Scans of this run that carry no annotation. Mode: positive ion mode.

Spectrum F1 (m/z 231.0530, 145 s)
|mass/charge|rel. int.|
|:-:|:-:|
|55.0587|65|
|60.0342|103|
|60.0557|73|
|68.0536|86|
|72.0384|73|
|72.0451|349|
|72.0498|75|
|83.0846|173|
|83.0891|132|
|85.0282|119|
|113.1196|107|
|114.0502|245|
|114.0566|218|
|118.0683|65|
|119.0507|230|
|126.0657|111|
|132.0649|538|
|133.0358|106|
|133.0433|105|
|137.0512|71|
|150.0563|96|
|150.0627|71|
|173.0736|86|
|185.1120|125|
|188.0636|107|
|191.0544|75|
|214.0871|77|
|214.1460|1000|

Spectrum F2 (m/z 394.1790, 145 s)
|mass/charge|rel. int.|
|:-:|:-:|
|132.0638|140|
|138.0549|147|
|154.0579|124|
|156.0622|72|
|190.9939|104|
|208.1300|70|
|226.1417|272|
|227.1518|116|
|232.1562|72|
|235.0742|69|
|238.1051|78|
|244.1528|1000|
|244.1663|818|
|245.1566|399|
|250.1183|67|
|251.1224|72|
|262.0882|67|
|262.1295|69|
|270.0424|150|
|286.0868|78|
|289.1152|185|
|297.1736|121|
|301.1487|87|
|353.0199|84|
|376.1935|213|
|376.2082|117|
|377.1980|75|
|377.2180|101|

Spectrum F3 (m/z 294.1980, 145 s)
|mass/charge|rel. int.|
|:-:|:-:|
|83.0840|174|
|83.0898|340|
|85.0695|131|
|100.1064|155|
|100.1131|1000|
|109.0375|114|
|111.0537|68|
|130.0475|63|
|136.0704|83|
|146.1013|61|
|148.0760|61|
|149.0257|95|
|149.0765|75|
|162.9863|61|
|167.0770|61|
|186.1124|215|
|189.0394|66|
|195.9572|68|
|206.0183|63|
|212.0506|163|
|216.1175|73|
|221.1408|97|
|224.0812|68|
|231.0288|105|
|247.9515|85|
|258.0966|71|
|266.1086|95|
|276.0741|122|

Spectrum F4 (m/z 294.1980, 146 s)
|mass/charge|rel. int.|
|:-:|:-:|
|83.0786|92|
|83.0856|222|
|84.0880|79|
|95.0909|71|
|97.9637|79|
|100.1117|1000|
|100.1188|197|
|101.1172|87|
|104.0327|52|
|111.0463|50|
|116.0327|95|
|120.0906|67|
|133.0942|91|
|146.9824|62|
|152.0328|50|
|162.0906|77|
|179.0430|81|
|181.9698|182|
|191.1134|65|
|191.1575|67|
|194.0986|60|
|196.0572|54|
|199.0507|69|
|202.1437|51|
|207.9493|123|
|212.0971|129|
|220.1431|105|
|264.0842|75|

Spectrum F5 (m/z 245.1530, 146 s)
|mass/charge|rel. int.|
|:-:|:-:|
|79.0533|149|
|96.0586|103|
|100.1143|1000|
|108.0794|136|
|114.0886|120|
|122.0610|68|
|123.0488|109|
|126.0970|84|
|131.0633|90|
|132.0735|106|
|133.0332|79|
|147.1209|147|
|153.0719|73|
|155.0673|76|
|157.9966|98|
|168.0988|142|
|168.1073|80|
|175.0146|71|
|177.0633|155|
|181.0668|79|
|182.1247|182|
|182.1681|245|
|184.0406|90|
|197.1360|82|
|199.0422|73|
|215.1106|87|
|228.1565|214|
|228.1680|338|

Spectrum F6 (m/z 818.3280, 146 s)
|mass/charge|rel. int.|
|:-:|:-:|
|129.0532|17|
|145.0609|71|
|157.0567|49|
|214.1366|62|
|232.1611|49|
|255.0605|63|
|273.0645|20|
|311.9679|38|
|346.1819|22|
|346.1964|23|
|477.1543|26|
|478.2395|62|
|510.5545|32|
|514.1899|16|
|610.2689|19|
|631.5922|67|
|740.0721|17|
|742.3527|27|
|752.2136|16|
|755.2731|16|
|772.1213|20|
|773.1924|44|
|774.0982|16|
|800.3061|185|
|800.3384|221|
|801.3304|187|
|805.5051|16|
|818.3304|1000|

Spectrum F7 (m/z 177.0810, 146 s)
|mass/charge|rel. int.|
|:-:|:-:|
|72.9416|94|
|83.0422|63|
|89.9389|58|
|90.0562|69|
|92.0556|66|
|103.0623|83|
|105.0660|61|
|106.0672|234|
|107.0690|119|
|107.0772|99|
|115.0060|61|
|118.0879|69|
|120.0807|142|
|121.0891|1000|
|124.0832|113|
|132.0445|61|
|132.0820|119|
|133.0662|63|
|134.0542|83|
|134.0935|108|
|134.1010|128|
|135.0321|160|
|135.0941|94|
|135.1091|80|
|136.0733|63|
|145.0939|102|
|149.1040|66|
|150.0935|88|

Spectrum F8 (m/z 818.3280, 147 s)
|mass/charge|rel. int.|
|:-:|:-:|
|115.0377|26|
|214.1497|82|
|214.1602|42|
|232.1539|118|
|255.0537|53|
|269.0610|23|
|296.1202|32|
|323.0881|21|
|329.1407|20|
|332.0872|20|
|389.1153|30|
|478.2520|33|
|529.5104|21|
|560.1156|74|
|601.7968|32|
|610.2661|49|
|649.5695|52|
|676.1185|42|
|689.6873|21|
|723.0707|26|
|753.2167|26|
|765.1434|80|
|800.2876|71|
|800.3242|601|
|801.2842|49|
|801.3223|155|
|801.3738|62|
|818.3325|1000|

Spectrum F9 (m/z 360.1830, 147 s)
|mass/charge|rel. int.|
|:-:|:-:|
|86.0974|56|
|97.0312|42|
|100.0759|40|
|108.0822|49|
|110.0584|44|
|111.0666|57|
|123.0647|50|
|126.0942|88|
|153.1022|55|
|154.0834|579|
|154.0912|359|
|155.0907|95|
|155.1049|88|
|169.0715|53|
|171.1106|59|
|172.0989|1000|
|176.0903|42|
|183.0842|116|
|188.0590|34|
|189.1293|62|
|195.0383|34|
|212.0812|52|
|219.0697|47|
|226.1358|59|
|228.1317|83|
|229.1197|39|
|243.0694|46|
|304.1699|36|

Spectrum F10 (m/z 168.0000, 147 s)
|mass/charge|rel. int.|
|:-:|:-:|
|68.9807|78|
|78.0368|32|
|78.0533|167|
|80.0443|37|
|80.0505|84|
|81.0358|41|
|84.9592|39|
|85.9679|32|
|86.0470|34|
|93.0671|44|
|94.0247|32|
|95.0536|62|
|101.9647|60|
|105.0039|32|
|108.9673|80|
|121.0397|37|
|122.0250|1000|
|123.0295|104|
|123.0359|105|
|123.0473|57|
|124.0387|71|
|133.0583|32|
|142.0623|32|
|153.0741|59|

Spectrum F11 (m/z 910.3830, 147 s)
|mass/charge|rel. int.|
|:-:|:-:|
|178.1127|40|
|498.1531|94|
|564.2122|42|
|639.7014|72|
|669.1824|56|
|671.6442|44|
|690.1826|36|
|723.7200|70|
|763.1345|40|
|865.0665|36|
|873.6074|40|
|877.0268|40|
|892.1627|36|
|892.3816|445|
|893.3748|42|
|910.3781|1000|

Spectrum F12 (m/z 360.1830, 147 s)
|mass/charge|rel. int.|
|:-:|:-:|
|84.0484|80|
|86.0996|49|
|110.0632|48|
|116.0715|62|
|142.0335|31|
|148.0451|39|
|153.0530|29|
|154.0863|647|
|155.0874|66|
|171.1197|50|
|172.0999|1000|
|172.1105|217|
|173.1111|40|
|175.0480|29|
|185.1625|29|
|187.0309|72|
|202.8930|30|
|207.0795|83|
|215.1566|30|
|232.1667|33|
|235.0996|30|
|236.1192|39|
|239.0741|39|
|242.0745|31|
|277.1534|46|
|286.9126|34|
|312.1280|78|
|342.2020|32|

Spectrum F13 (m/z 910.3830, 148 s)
|mass/charge|rel. int.|
|:-:|:-:|
|244.1584|125|
|262.1632|39|
|295.0624|33|
|425.9786|59|
|466.0551|37|
|509.1382|42|
|568.2480|37|
|619.2546|33|
|680.6284|35|
|811.9894|37|
|831.1922|35|
|874.3523|55|
|892.3372|62|
|892.3702|255|
|892.7443|55|
|893.3953|39|
|893.7642|33|
|910.3770|1000|

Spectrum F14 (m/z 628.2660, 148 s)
|mass/charge|rel. int.|
|:-:|:-:|
|85.0334|51|
|97.0300|37|
|198.1530|33|
|205.0712|52|
|214.1472|308|
|215.1060|34|
|232.1573|257|
|232.1704|43|
|262.1710|30|
|299.8951|34|
|304.1835|46|
|310.0953|29|
|331.0755|27|
|367.0333|53|
|406.2239|28|
|409.0753|36|
|433.2578|44|
|445.1176|28|
|479.2164|30|
|479.2319|37|
|542.6424|28|
|547.0244|30|
|587.6793|37|
|610.2556|254|
|610.2762|1000|
|611.2720|256|
|619.7360|41|
|620.2190|29|

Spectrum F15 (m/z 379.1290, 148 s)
|mass/charge|rel. int.|
|:-:|:-:|
|101.0026|111|
|128.9594|104|
|139.0760|104|
|171.1237|90|
|172.0047|118|
|177.0271|90|
|200.1373|118|
|201.0108|136|
|207.1427|97|
|210.1453|122|
|212.1282|129|
|212.1394|213|
|213.0961|115|
|217.0952|166|
|217.1063|1000|
|217.1342|136|
|218.1083|107|
|230.1371|477|
|230.1513|385|
|231.0624|233|
|244.1545|158|
|247.0890|272|
|256.0967|129|
|301.1300|97|
|308.1309|100|
|316.1316|107|
|317.8241|262|
|333.1230|215|

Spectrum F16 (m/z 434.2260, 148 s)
|mass/charge|rel. int.|
|:-:|:-:|
|136.0481|41|
|154.0804|63|
|154.0906|99|
|154.0992|58|
|172.0991|1000|
|184.0759|39|
|197.0576|47|
|203.0708|44|
|213.1301|63|
|233.0731|76|
|245.9591|39|
|246.1381|118|
|246.1474|53|
|263.1587|182|
|273.0293|76|
|273.1007|53|
|281.1315|39|
|297.1152|50|
|303.1943|41|
|306.9916|42|
|316.1358|104|
|332.0966|104|
|372.1166|49|
|374.0276|41|
|381.8277|45|
|398.1559|50|
|399.0995|42|
|434.2197|47|

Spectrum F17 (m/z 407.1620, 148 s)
|mass/charge|rel. int.|
|:-:|:-:|
|80.0461|302|
|98.0574|709|
|123.0461|314|
|129.1031|349|
|141.9742|500|
|143.0449|1000|
|178.0512|384|
|193.1021|384|
|201.0614|535|
|214.1542|302|
|217.9917|302|
|224.9887|477|
|225.1022|686|
|228.1609|836|
|230.0498|349|
|231.0239|616|
|239.9698|314|
|240.9815|337|
|241.0497|511|
|256.1494|802|
|284.0359|314|
|319.0103|325|
|344.0457|372|
|354.1180|337|
|362.1586|581|
|366.1206|325|
|389.1656|453|
|390.2054|465|

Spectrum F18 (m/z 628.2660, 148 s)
|mass/charge|rel. int.|
|:-:|:-:|
|112.0851|60|
|112.1107|60|
|115.0342|45|
|115.0403|35|
|133.0480|60|
|138.0643|36|
|178.1207|35|
|202.0250|48|
|214.1278|52|
|214.1409|310|
|214.1498|148|
|229.0819|31|
|232.1533|339|
|232.1692|168|
|269.0541|32|
|282.1385|54|
|404.0396|36|
|425.0741|57|
|456.0307|39|
|511.1162|33|
|520.1050|48|
|550.0175|38|
|562.3123|45|
|610.2722|1000|
|610.2978|223|
|611.2709|211|
|619.4716|49|
|628.2708|361|

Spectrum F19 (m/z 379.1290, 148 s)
|mass/charge|rel. int.|
|:-:|:-:|
|85.0293|85|
|98.0966|88|
|122.0977|62|
|132.0669|64|
|142.0519|72|
|150.0549|62|
|152.1024|62|
|154.1232|119|
|163.0702|98|
|186.0883|62|
|187.0728|129|
|193.0407|139|
|195.9847|70|
|200.1399|121|
|214.0554|59|
|216.0976|98|
|216.1253|90|
|230.1416|1000|
|230.1550|263|
|248.0969|64|
|256.0748|59|
|280.1134|72|
|280.1646|101|
|282.1491|72|
|282.1656|62|
|291.0603|75|
|292.1628|85|
|361.1851|113|

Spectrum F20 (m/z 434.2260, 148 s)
|mass/charge|rel. int.|
|:-:|:-:|
|108.0468|44|
|118.0917|71|
|127.0375|55|
|136.0834|40|
|151.0408|42|
|152.0535|81|
|154.0856|536|
|172.0979|1000|
|173.0980|54|
|191.0565|48|
|194.0967|42|
|198.9436|44|
|228.0797|45|
|233.0745|50|
|246.1313|48|
|250.1445|40|
|263.1592|258|
|263.1710|55|
|264.1633|98|
|269.1065|43|
|270.9849|44|
|273.0874|53|
|285.1145|34|
|297.1138|37|
|304.1411|35|
|335.1107|38|
|336.0258|54|
|362.1647|37|

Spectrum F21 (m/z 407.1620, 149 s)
|mass/charge|rel. int.|
|:-:|:-:|
|81.0736|185|
|112.1171|239|
|143.0129|185|
|167.1156|201|
|187.0444|193|
|197.0794|170|
|204.0623|178|
|206.1196|363|
|218.0903|394|
|229.0584|193|
|236.1092|316|
|244.0732|185|
|245.0850|185|
|262.8605|178|
|275.1126|185|
|276.1452|185|
|282.0960|193|
|287.0482|224|
|290.1737|185|
|298.9323|170|
|305.0702|239|
|341.1292|239|
|346.1812|232|
|361.1006|178|
|371.0781|185|
|376.1077|247|
|390.1923|170|
|407.1572|1000|

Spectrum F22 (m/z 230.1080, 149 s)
|mass/charge|rel. int.|
|:-:|:-:|
|81.0721|130|
|83.0890|687|
|84.0415|106|
|84.0467|311|
|85.0303|87|
|86.1032|133|
|96.0528|94|
|103.0297|91|
|106.0494|127|
|112.0410|1000|
|112.1116|760|
|113.0262|315|
|113.1173|136|
|130.0335|100|
|130.0491|699|
|130.9034|97|
|131.0542|91|
|133.0315|127|
|135.0422|85|
|145.0756|148|
|148.0253|161|
|148.0650|367|
|160.1188|82|
|168.0520|146|
|173.0765|273|
|184.0752|142|
|213.0847|79|
|214.1282|100|

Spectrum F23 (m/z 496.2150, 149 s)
|mass/charge|rel. int.|
|:-:|:-:|
|57.0403|36|
|115.0362|60|
|115.0420|44|
|132.0712|30|
|196.1292|79|
|198.1488|51|
|198.1577|27|
|199.1516|37|
|214.1455|924|
|215.1470|133|
|220.1434|82|
|228.1001|56|
|232.1553|211|
|233.1641|56|
|264.9594|27|
|284.0668|36|
|328.1700|35|
|342.1333|41|
|346.1968|85|
|348.1548|31|
|349.1288|27|
|379.1968|56|
|388.1545|42|
|407.1889|32|
|460.1937|33|
|478.2303|1000|
|479.2105|36|
|479.2314|137|

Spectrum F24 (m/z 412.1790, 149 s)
|mass/charge|rel. int.|
|:-:|:-:|
|101.1149|107|
|122.0228|111|
|173.0615|115|
|193.0276|119|
|206.1213|115|
|209.0183|131|
|216.0965|95|
|223.1093|111|
|228.1560|107|
|239.0372|103|
|245.1118|163|
|276.0643|115|
|280.1512|155|
|280.1620|153|
|280.1729|111|
|292.0887|107|
|322.1750|1000|
|323.1527|306|
|323.1816|155|
|329.9766|258|
|330.1257|119|
|335.0931|99|
|335.1743|187|
|349.0031|107|
|352.1903|272|
|364.1954|274|
|376.2026|218|
|395.1740|111|

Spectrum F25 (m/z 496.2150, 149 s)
|mass/charge|rel. int.|
|:-:|:-:|
|133.0484|63|
|137.1154|63|
|196.1318|65|
|196.1438|48|
|198.1492|50|
|198.1594|74|
|214.1407|955|
|214.1501|1000|
|215.1594|83|
|232.1584|345|
|232.1746|57|
|233.1571|56|
|234.1593|138|
|300.1251|66|
|338.0828|53|
|346.1804|140|
|346.1989|57|
|359.0392|134|
|364.2042|59|
|382.0725|95|
|399.1217|50|
|404.1691|89|
|417.1848|62|
|454.1328|62|
|478.2233|739|
|478.2371|666|
|479.2248|129|
|479.2473|111|

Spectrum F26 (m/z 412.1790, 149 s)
|mass/charge|rel. int.|
|:-:|:-:|
|151.0635|241|
|162.0412|594|
|168.0485|141|
|177.1015|153|
|209.0907|176|
|231.1112|141|
|232.0618|165|
|236.0587|406|
|236.0814|176|
|247.0522|335|
|254.0515|253|
|272.1024|171|
|280.1436|171|
|280.1655|720|
|280.1792|190|
|281.1744|182|
|288.1481|612|
|294.0871|171|
|311.8531|176|
|322.1706|1000|
|331.0917|159|
|346.7384|200|
|352.1872|870|
|353.0694|147|
|367.1688|171|
|376.1841|153|
|394.1929|353|
|395.1620|206|

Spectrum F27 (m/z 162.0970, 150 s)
|mass/charge|rel. int.|
|:-:|:-:|
|55.0537|90|
|65.0374|75|
|78.0339|59|
|78.0474|113|
|79.0586|157|
|80.0508|1000|
|80.9493|59|
|83.0916|62|
|91.0518|52|
|94.0623|80|
|104.0633|64|
|107.0752|134|
|118.0679|129|
|119.0450|95|
|120.0839|64|
|121.0861|167|
|122.0612|131|
|130.0621|80|
|131.0695|113|
|131.0770|52|
|132.0639|98|
|132.0808|113|
|133.0521|54|
|135.0211|67|
|144.0905|131|
|146.0943|181|
|146.1012|218|
|147.1040|160|

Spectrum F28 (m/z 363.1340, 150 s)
|mass/charge|rel. int.|
|:-:|:-:|
|112.1174|67|
|115.0377|67|
|132.0623|107|
|155.1349|117|
|170.1215|159|
|172.1190|75|
|180.1814|67|
|188.1053|75|
|201.0812|75|
|214.1442|1000|
|230.1380|82|
|232.0611|139|
|232.1505|187|
|234.9882|70|
|236.1140|67|
|246.1131|82|
|258.1696|70|
|263.0944|70|
|266.1382|75|
|281.0978|104|
|303.1262|87|
|310.1656|137|
|317.0446|75|
|328.1755|147|
|346.0897|75|
|346.1105|224|
|346.1827|276|
|346.2064|70|

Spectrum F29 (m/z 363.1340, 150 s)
|mass/charge|rel. int.|
|:-:|:-:|
|94.0248|109|
|95.0644|273|
|97.0325|173|
|119.0579|247|
|125.0271|128|
|126.0573|93|
|132.0661|96|
|139.0788|93|
|158.0912|125|
|166.1290|250|
|169.0715|135|
|190.1277|96|
|191.0834|170|
|214.0921|282|
|214.1477|1000|
|217.1071|125|
|232.0692|106|
|232.1567|144|
|243.0319|163|
|245.0822|160|
|246.1006|112|
|254.0359|93|
|276.1490|109|
|288.0479|131|
|288.1643|205|
|328.0106|179|
|345.1736|247|
|346.1835|351|

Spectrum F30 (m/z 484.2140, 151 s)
|mass/charge|rel. int.|
|:-:|:-:|
|69.0403|91|
|107.0649|79|
|118.0874|81|
|217.0396|96|
|228.1035|303|
|229.1294|175|
|238.1182|74|
|249.0152|84|
|263.0648|89|
|269.1357|106|
|280.1643|1000|
|280.1910|133|
|290.1375|96|
|292.1645|607|
|292.1793|158|
|293.1722|123|
|301.0581|99|
|315.1062|96|
|317.1607|84|
|322.1085|81|
|335.1679|325|
|336.1709|94|
|342.1329|121|
|358.1908|108|
|362.1474|155|
|374.6870|81|
|381.0946|133|
|394.2153|177|

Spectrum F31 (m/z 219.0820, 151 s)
|mass/charge|rel. int.|
|:-:|:-:|
|79.0558|120|
|92.0524|155|
|93.0543|123|
|95.0269|133|
|95.0511|114|
|95.0602|257|
|107.0511|425|
|108.0523|127|
|112.9927|130|
|113.0705|325|
|119.0481|406|
|121.0814|230|
|138.0568|789|
|141.0081|127|
|145.0433|136|
|157.0907|107|
|160.0747|146|
|161.0653|127|
|172.1019|146|
|172.1306|133|
|174.1326|143|
|175.0799|140|
|176.9879|166|
|186.0881|175|
|201.0445|390|
|201.1041|458|
|202.1049|107|
|204.0894|1000|

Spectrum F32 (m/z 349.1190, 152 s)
|mass/charge|rel. int.|
|:-:|:-:|
|81.0454|73|
|93.0589|76|
|97.0247|76|
|113.9676|73|
|117.0695|87|
|118.0874|76|
|151.0382|111|
|176.0058|163|
|184.1240|105|
|188.1078|122|
|190.0860|96|
|203.9957|82|
|215.0483|76|
|217.0705|73|
|217.1002|1000|
|218.1032|93|
|218.1133|82|
|226.0787|120|
|240.1449|93|
|248.0743|79|
|253.1008|76|
|255.0559|93|
|264.0850|76|
|275.0822|73|
|331.0894|76|
|331.1673|79|
|332.1406|73|
|332.1788|143|

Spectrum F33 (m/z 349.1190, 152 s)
|mass/charge|rel. int.|
|:-:|:-:|
|55.0551|54|
|84.0855|63|
|100.1094|121|
|120.0816|103|
|123.0440|123|
|135.0545|54|
|138.1355|67|
|139.0662|54|
|145.1010|54|
|164.0276|121|
|164.0813|188|
|192.9873|69|
|205.0288|60|
|215.1557|172|
|217.1056|1000|
|221.1191|54|
|228.0708|69|
|236.0779|78|
|249.1570|235|
|251.1074|56|
|253.0747|56|
|265.0880|63|
|266.0411|67|
|268.0830|54|
|269.0237|63|
|284.0548|63|
|286.0143|105|
|317.0514|74|

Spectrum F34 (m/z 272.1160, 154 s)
|mass/charge|rel. int.|
|:-:|:-:|
|83.0890|431|
|94.0289|142|
|96.0456|779|
|97.0311|131|
|98.0285|147|
|107.0540|245|
|111.0458|799|
|112.0398|1000|
|113.0448|125|
|115.0394|319|
|122.0230|150|
|128.0677|577|
|128.0768|421|
|130.0392|133|
|139.0175|204|
|140.0377|225|
|144.0665|897|
|145.0668|177|
|148.0861|155|
|154.1325|147|
|170.0882|125|
|172.0568|312|
|172.0656|393|
|190.0694|725|
|194.1214|134|
|214.0623|142|
|229.0962|128|
|254.1426|275|

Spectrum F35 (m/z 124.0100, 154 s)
|mass/charge|rel. int.|
|:-:|:-:|
|65.0371|23|
|68.0469|27|
|77.0339|23|
|78.0330|477|
|78.0399|355|
|79.0374|25|
|80.0496|1000|
|80.9840|27|
|89.0370|24|
|94.0266|27|
|96.0377|21|
|96.0433|99|
|98.0191|31|
|106.0243|56|
|106.0397|35|
|107.0783|33|
|109.0735|23|
|122.0180|37|
|122.0249|25|

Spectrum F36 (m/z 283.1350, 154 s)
|mass/charge|rel. int.|
|:-:|:-:|
|69.0475|90|
|88.0391|74|
|103.0161|71|
|107.0441|68|
|108.9472|143|
|109.0643|84|
|109.0774|68|
|112.1168|195|
|121.0290|81|
|121.9836|133|
|134.1035|74|
|149.9666|93|
|152.9923|220|
|156.0295|115|
|165.0547|140|
|165.0858|68|
|183.0728|383|
|183.0831|210|
|183.9829|71|
|184.0847|130|
|201.0910|1000|
|201.1028|213|
|202.0926|87|
|238.0908|84|
|265.1543|388|
|265.1681|84|
|266.0992|78|
|266.1512|84|

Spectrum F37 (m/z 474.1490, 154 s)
|mass/charge|rel. int.|
|:-:|:-:|
|125.0757|52|
|176.0734|57|
|178.1227|43|
|208.1386|50|
|231.1476|64|
|233.0497|70|
|242.1015|62|
|251.0627|119|
|259.1138|75|
|259.1481|55|
|268.0466|50|
|270.1870|47|
|274.2010|90|
|280.3088|49|
|301.1732|47|
|320.9877|82|
|325.1347|47|
|327.1191|1000|
|327.1340|696|
|328.1302|311|
|345.1249|74|
|346.1270|47|
|354.0103|47|
|388.7899|47|
|414.8417|135|
|436.0499|49|
|443.2224|89|
|474.1529|59|

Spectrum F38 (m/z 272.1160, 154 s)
|mass/charge|rel. int.|
|:-:|:-:|
|68.0486|64|
|69.0309|71|
|70.0310|156|
|70.0357|70|
|87.0475|74|
|96.0459|1000|
|97.0294|93|
|99.0423|59|
|107.0457|69|
|110.0613|105|
|110.0964|61|
|111.0400|250|
|111.0461|493|
|112.0409|551|
|116.0879|68|
|123.0873|67|
|125.0252|102|
|126.0523|219|
|126.0607|94|
|128.0719|415|
|140.0361|167|
|144.0674|330|
|169.0573|88|
|172.0600|213|
|174.0498|108|
|178.1048|82|
|182.1120|68|
|190.0736|661|

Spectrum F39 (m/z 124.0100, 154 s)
|mass/charge|rel. int.|
|:-:|:-:|
|52.0165|118|
|53.0426|66|
|65.0426|68|
|68.0468|55|
|78.0331|1000|
|78.0403|312|
|79.0340|39|
|79.0394|93|
|80.0493|921|
|80.0546|659|
|82.0513|39|
|84.0857|72|
|96.0443|289|

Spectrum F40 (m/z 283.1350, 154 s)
|mass/charge|rel. int.|
|:-:|:-:|
|89.0571|59|
|114.0097|67|
|119.0876|67|
|119.0935|165|
|122.0317|57|
|123.0669|71|
|124.0792|62|
|132.0666|154|
|138.0596|93|
|144.0719|95|
|150.0266|78|
|153.0698|88|
|156.0710|97|
|179.0899|74|
|183.0788|1000|
|184.0770|134|
|201.0858|480|
|201.0949|186|
|202.0229|76|
|235.1465|74|
|239.1921|161|
|248.0117|59|
|253.1168|67|
|265.1482|280|
|265.1604|295|
|265.1711|89|
|266.1625|100|
|269.0329|62|

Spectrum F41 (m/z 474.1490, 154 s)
|mass/charge|rel. int.|
|:-:|:-:|
|84.0844|67|
|86.0960|39|
|100.0382|42|
|150.0944|44|
|157.0872|48|
|199.1453|120|
|201.1156|124|
|205.1189|46|
|206.0774|44|
|215.0683|39|
|215.1236|42|
|223.1472|60|
|244.1351|115|
|246.1133|71|
|246.1524|49|
|259.1155|55|
|271.0569|41|
|272.0857|62|
|296.1362|44|
|302.1212|42|
|316.2057|42|
|320.1091|46|
|325.1670|76|
|327.1179|1000|
|328.1187|131|
|339.0657|60|
|358.8867|65|
|393.7324|44|

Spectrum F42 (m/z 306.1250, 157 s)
|mass/charge|rel. int.|
|:-:|:-:|
|80.0466|63|
|83.0881|47|
|84.0411|67|
|85.0258|141|
|100.1110|68|
|103.0441|88|
|107.0852|71|
|110.0227|308|
|112.0411|390|
|114.0638|47|
|128.0331|295|
|128.0402|166|
|142.0508|280|
|142.0589|199|
|142.1242|133|
|143.0377|53|
|156.0283|73|
|160.0629|126|
|168.1070|112|
|188.0542|122|
|188.0618|91|
|206.0681|1000|
|214.1445|100|
|238.1056|122|
|270.1299|114|
|270.1433|113|
|288.1432|711|
|289.1559|134|

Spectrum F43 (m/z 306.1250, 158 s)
|mass/charge|rel. int.|
|:-:|:-:|
|83.0852|107|
|85.0285|143|
|110.0214|102|
|112.0372|321|
|112.1119|63|
|112.9820|62|
|114.0501|80|
|114.0611|156|
|117.0229|92|
|128.0359|446|
|129.0237|63|
|140.1073|82|
|141.1126|63|
|142.0493|291|
|142.0602|60|
|156.0291|105|
|160.0615|353|
|188.0571|271|
|206.0559|200|
|206.0677|727|
|207.0614|62|
|214.1431|135|
|214.1551|88|
|270.1298|92|
|277.0512|65|
|288.1438|1000|
|288.1572|394|
|289.1444|147|

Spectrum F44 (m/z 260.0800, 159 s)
|mass/charge|rel. int.|
|:-:|:-:|
|96.0602|540|
|107.0492|448|
|108.0805|276|
|109.9943|391|
|112.0756|460|
|115.9932|322|
|117.0575|287|
|119.0491|759|
|121.0607|287|
|134.0969|356|
|134.9274|322|
|135.0556|425|
|137.0611|706|
|140.1257|414|
|141.0119|310|
|151.0471|299|
|165.1198|747|
|174.0582|287|
|179.0850|494|
|191.0477|356|
|200.0805|322|
|200.1114|299|
|217.1131|494|
|230.0559|1000|
|243.0350|287|
|243.0672|299|
|243.1581|494|
|246.1040|287|

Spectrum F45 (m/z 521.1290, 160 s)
|mass/charge|rel. int.|
|:-:|:-:|
|112.1105|787|
|114.0578|596|
|120.0941|809|
|130.1167|744|
|178.0395|744|
|186.1148|553|
|200.9545|744|
|264.1141|596|
|278.0832|809|
|282.1442|511|
|283.0849|574|
|293.0667|596|
|324.1801|596|
|355.0392|596|
|356.1532|936|
|373.2041|979|
|375.0475|851|
|376.1789|553|
|380.1919|553|
|389.1890|915|
|428.1176|1000|
|452.4696|958|
|460.1153|617|
|460.1683|574|
|461.1246|511|
|464.2284|553|
|476.5496|574|
|499.6714|511|

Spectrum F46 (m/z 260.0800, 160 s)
|mass/charge|rel. int.|
|:-:|:-:|
|88.0779|216|
|95.0599|226|
|112.1149|696|
|114.0897|490|
|119.0521|676|
|127.0681|253|
|127.0925|431|
|135.0446|461|
|137.0690|618|
|145.0168|265|
|147.0090|235|
|151.0410|216|
|155.0877|471|
|155.1181|235|
|159.0852|235|
|161.0699|441|
|176.0849|216|
|186.0785|245|
|200.0783|363|
|202.1200|1000|
|229.0641|343|
|230.0415|245|
|230.1124|245|
|230.1359|226|
|242.1155|353|
|243.0643|216|
|245.1049|618|
|246.1123|324|

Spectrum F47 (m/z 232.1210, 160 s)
|mass/charge|rel. int.|
|:-:|:-:|
|60.0466|119|
|72.0427|132|
|84.0470|142|
|85.0286|116|
|92.0529|107|
|93.0362|134|
|94.0769|171|
|99.0067|1000|
|99.0164|191|
|100.0158|87|
|106.0672|122|
|111.0421|105|
|114.0575|151|
|115.0408|154|
|115.0678|168|
|129.0757|96|
|132.0569|125|
|132.0690|351|
|152.0514|99|
|157.0786|203|
|159.0912|93|
|159.1225|87|
|173.0280|90|
|189.0811|87|
|190.1127|131|
|214.1391|200|
|214.1531|198|
|217.1085|183|

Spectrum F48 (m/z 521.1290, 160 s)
|mass/charge|rel. int.|
|:-:|:-:|
|112.0811|703|
|122.0655|676|
|163.0789|649|
|183.1153|568|
|185.0946|622|
|220.9907|730|
|226.1294|649|
|242.1158|838|
|271.0486|649|
|279.0779|811|
|299.0528|865|
|301.1024|784|
|317.9225|676|
|330.1224|649|
|347.1841|595|
|389.1035|757|
|393.0912|784|
|395.0511|649|
|397.6514|568|
|398.1685|946|
|399.2250|1000|
|445.1398|703|
|449.1172|676|
|479.0720|622|
|486.1379|730|
|487.1206|676|
|504.1221|649|
|512.0459|730|

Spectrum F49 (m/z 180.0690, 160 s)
|mass/charge|rel. int.|
|:-:|:-:|
|56.9668|82|
|77.0437|202|
|80.9475|122|
|91.0563|116|
|92.0473|68|
|94.0666|114|
|96.0853|77|
|98.9626|124|
|98.9673|234|
|107.0481|114|
|107.0810|184|
|108.0783|68|
|113.0428|77|
|116.0499|88|
|118.0481|74|
|120.0758|444|
|120.0829|1000|
|121.0645|122|
|121.0949|176|
|123.0625|71|
|132.0645|128|
|138.0887|205|
|138.9729|119|
|140.0576|99|
|152.0504|105|
|162.0967|108|
|162.1286|219|
|177.0637|68|

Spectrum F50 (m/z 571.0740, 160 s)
|mass/charge|rel. int.|
|:-:|:-:|
|98.9802|98|
|144.0630|89|
|183.0644|112|
|216.1120|86|
|227.1073|77|
|246.1311|83|
|248.1038|104|
|286.1241|89|
|288.1536|92|
|303.0939|160|
|306.9994|115|
|326.1520|86|
|340.1243|101|
|365.0446|133|
|378.1184|83|
|431.1096|101|
|454.2317|213|
|469.1114|77|
|492.1312|98|
|509.1810|133|
|513.1207|207|
|513.3401|80|
|518.0773|74|
|535.0729|746|
|536.0827|234|
|553.0804|1000|
|554.0653|124|
|554.1863|74|

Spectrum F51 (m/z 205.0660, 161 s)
|mass/charge|rel. int.|
|:-:|:-:|
|102.9912|75|
|103.0600|107|
|106.0788|79|
|115.0543|61|
|118.0618|56|
|121.9714|86|
|122.0956|70|
|123.0602|60|
|124.0368|114|
|124.0462|112|
|131.0531|61|
|133.0745|559|
|134.0334|65|
|145.0519|89|
|146.0642|135|
|147.0731|109|
|161.0690|139|
|161.0767|397|
|161.1182|58|
|162.0781|394|
|163.0448|161|
|163.0545|79|
|173.0465|256|
|175.0475|86|
|190.0565|229|
|190.0752|1000|
|191.0566|89|
|191.0717|168|

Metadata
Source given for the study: cover crops
Preparation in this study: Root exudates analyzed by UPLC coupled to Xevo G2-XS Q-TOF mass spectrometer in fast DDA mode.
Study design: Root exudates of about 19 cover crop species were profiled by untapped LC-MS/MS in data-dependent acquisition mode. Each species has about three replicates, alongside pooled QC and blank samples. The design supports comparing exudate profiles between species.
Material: root exudate
Title: CoverCrop RootExudates LCMS/MS DDA
Accession: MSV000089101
